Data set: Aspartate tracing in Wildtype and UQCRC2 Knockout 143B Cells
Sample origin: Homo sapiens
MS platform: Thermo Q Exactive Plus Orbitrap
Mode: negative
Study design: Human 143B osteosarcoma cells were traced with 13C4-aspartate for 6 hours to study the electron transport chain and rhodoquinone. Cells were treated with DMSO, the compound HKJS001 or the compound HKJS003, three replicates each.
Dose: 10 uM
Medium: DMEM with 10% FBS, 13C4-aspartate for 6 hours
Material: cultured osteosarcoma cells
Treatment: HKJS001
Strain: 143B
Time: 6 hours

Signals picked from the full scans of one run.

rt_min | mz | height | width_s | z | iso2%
9.78 | 198.892 | 2.3e4 | 9 | - | -
9.79 | 415.845 | 1.5e5 | 15 | - | -
9.79 | 652.755 | 1.0e5 | 16 | - | -
9.81 | 107.035 | 1.9e5 | 13 | - | -
9.81 | 412.882 | 1.9e5 | 23 | - | -
9.81 | 316.868 | 1.9e5 | 14 | - | -
9.81 | 196.950 | 1.6e5 | 17 | - | -
9.81 | 135.944 | 1.5e5 | 15 | - | -
9.81 | 488.877 | 1.5e5 | 13 | - | -
9.81 | 103.002 | 7.8e4 | 16 | - | -
9.81 | 276.979 | 7.2e4 | 17 | - | -
9.81 | 416.850 | 6.9e4 | 13 | - | -
9.81 | 586.854 | 6.7e4 | 10 | - | -
9.81 | 157.116 | 6.2e4 | 7 | - | -
9.81 | 298.858 | 5.1e4 | 13 | - | -
9.81 | 223.055 | 5.0e4 | 17 | - | -
9.81 | 96.975 | 4.5e4 | 7 | - | -
9.81 | 234.985 | 4.3e4 | 10 | - | -
9.81 | 447.817 | 3.6e4 | 22 | - | -
9.81 | 478.921 | 3.1e4 | 16 | - | -
9.81 | 550.778 | 3.0e4 | 22 | - | -
9.81 | 426.818 | 2.9e4 | 10 | - | -
9.81 | 398.885 | 2.9e4 | 19 | - | -
9.81 | 93.030 | 2.7e4 | 10 | - | -
9.81 | 130.058 | 2.3e4 | 7 | - | -
9.83 | 98.972 | 2.0e5 | 17 | - | -
9.83 | 71.012 | 1.5e5 | 6 | - | -
9.83 | 136.023 | 1.3e5 | 6 | - | -
9.83 | 80.962 | 1.3e5 | 16 | - | -
9.83 | 96.963 | 6.6e4 | 13 | - | -
9.83 | 162.957 | 4.8e4 | 87 | - | -
9.83 | 96.937 | 4.5e4 | 16 | - | -
9.83 | 134.027 | 4.4e4 | 13 | - | -
9.83 | 278.975 | 4.3e4 | 13 | - | -
9.83 | 732.721 | 3.6e4 | 7 | - | -
9.83 | 294.927 | 3.1e4 | 19 | - | -
9.83 | 363.124 | 3.0e4 | 15 | - | -
9.83 | 376.951 | 2.9e4 | 17 | - | -
9.83 | 388.890 | 2.8e4 | 16 | - | -
9.83 | 535.785 | 2.4e4 | 6 | - | -
9.84 | 632.769 | 4.6e4 | 16 | - | -
9.84 | 510.859 | 3.5e4 | 19 | - | -
9.86 | 534.804 | 1.0e5 | 23 | - | -
9.86 | 125.899 | 9.0e4 | 7 | - | -
9.86 | 319.036 | 8.9e4 | 19 | - | -
9.86 | 232.989 | 7.5e4 | 12 | - | -
9.86 | 513.822 | 7.5e4 | 15 | - | -
9.86 | 374.956 | 6.9e4 | 16 | - | -
9.86 | 416.841 | 6.2e4 | 13 | - | -
9.86 | 150.979 | 6.1e4 | 17 | - | -
9.86 | 261.028 | 5.3e4 | 23 | - | -
9.86 | 96.999 | 4.8e4 | 13 | - | -
9.86 | 167.056 | 3.3e4 | 9 | - | -
9.86 | 364.944 | 2.9e4 | 15 | - | -
9.86 | 237.133 | 2.4e4 | 7 | - | -
9.86 | 554.778 | 9.8e4 | 16 | - | -
9.86 | 472.933 | 5.8e4 | 17 | - | -
9.86 | 634.744 | 5.4e4 | 10 | - | -
9.86 | 446.819 | 4.4e4 | 26 | - | -
9.86 | 452.801 | 3.2e4 | 25 | - | -
9.86 | 576.760 | 2.8e4 | 22 | - | -
9.86 | 474.928 | 2.4e4 | 17 | - | -
9.88 | 436.827 | 1.9e5 | 22 | - | -
9.88 | 266.967 | 1.8e5 | 16 | - | -
9.88 | 222.063 | 7.8e4 | 15 | - | -
9.88 | 514.824 | 5.9e4 | 15 | - | -
9.88 | 194.955 | 5.8e4 | 12 | - | -
9.88 | 117.007 | 5.4e4 | 16 | - | -
9.88 | 608.837 | 2.8e4 | 16 | - | -
9.88 | 144.073 | 2.3e4 | 7 | - | -
9.88 | 72.008 | 2.3e4 | 6 | - | -
9.89 | 570.910 | 4.0e4 | 17 | - | -
9.91 | 141.054 | 4.7e4 | 69 | - | -
9.91 | 296.894 | 2.6e4 | 32 | - | -
9.91 | 120.044 | 2.5e4 | 6 | - | -
9.93 | 116.006 | 2.1e5 | 16 | - | -
9.93 | 133.007 | 1.6e5 | 6 | - | -
9.93 | 132.962 | 5.4e4 | 12 | - | -
9.93 | 510.844 | 5.2e4 | 22 | - | -
9.93 | 504.011 | 4.5e4 | 32 | - | -
9.93 | 632.779 | 3.6e4 | 10 | - | -
9.93 | 144.065 | 3.0e4 | 6 | - | -
9.93 | 119.033 | 3.0e4 | 7 | - | -
9.93 | 573.965 | 2.9e4 | 31 | - | -
9.93 | 122.043 | 2.8e4 | 6 | - | -
9.93 | 164.107 | 2.7e4 | 6 | - | -
9.93 | 211.169 | 2.3e4 | 6 | - | -
9.93 | 428.856 | 4.5e4 | 24 | - | -
9.95 | 117.009 | 9.6e4 | 15 | - | -
9.95 | 96.976 | 5.4e4 | 13 | - | -
9.95 | 92.033 | 4.2e4 | 15 | - | -
9.95 | 237.980 | 3.5e4 | 12 | - | -
9.95 | 136.039 | 3.4e4 | 16 | - | -
9.95 | 142.094 | 2.5e4 | 9 | - | -
9.95 | 255.250 | 2.4e4 | 87 | - | -
9.96 | 414.867 | 3.8e4 | 12 | - | -
9.98 | 72.992 | 1.2e5 | 17 | - | -
9.98 | 139.030 | 4.9e4 | 13 | - | -
9.98 | 413.870 | 4.6e4 | 29 | - | -
9.98 | 109.028 | 4.4e4 | 10 | - | -
